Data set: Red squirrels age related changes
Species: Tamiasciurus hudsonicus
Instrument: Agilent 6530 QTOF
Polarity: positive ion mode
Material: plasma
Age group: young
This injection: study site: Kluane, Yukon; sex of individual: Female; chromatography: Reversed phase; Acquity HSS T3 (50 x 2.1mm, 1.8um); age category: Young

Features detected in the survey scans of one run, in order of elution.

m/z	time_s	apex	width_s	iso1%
151.148	1141	3.1e3	5	-
107.085	1141	2.4e3	5	-
343.264	1142	6.1e3	5	32
95.086	1142	3.7e3	5	-
109.101	1142	3.0e3	5	-
149.132	1142	2.5e3	5	-
265.167	1142	3.0e3	4	-
498.327	1144	3.1e3	6	39
517.244	1144	8.2e3	4	35
539.227	1144	3.6e3	6	35
519.328	1145	1.3e4	5	-
479.338	1145	1.0e4	4	34
520.322	1145	6.9e3	4	-
319.194	1145	4.9e3	5	23
461.326	1145	3.6e3	5	39
140.991	1145	2.8e3	3	-
437.215	1146	3.9e3	6	22
915.384	1146	2.9e3	4	50
359.259	1147	7.3e3	5	32
417.262	1147	5.9e3	5	26
341.247	1147	5.6e3	5	27
265.178	1147	3.5e3	8	-
466.317	1147	2.4e3	5	41
328.231	1148	4.3e3	5	27
140.995	1148	2.9e3	3	-
140.987	1151	3.1e3	4	-
113.964	1152	4.5e3	424	-
713.298	1152	4.6e3	5	40
343.296	1153	7.3e3	4	21
149.004	1153	2.4e3	26	-
128.988	1154	7.5e3	426	-
140.993	1154	3.3e3	13	-
153.127	1156	1.3e4	5	12
311.155	1156	5.7e3	5	22
121.098	1156	3.7e3	6	-
153.592	1156	2.4e3	5	-
109.101	1156	2.3e3	5	-
135.117	1157	1.4e4	5	16
244.227	1157	7.7e3	5	19
144.586	1157	4.4e3	5	-
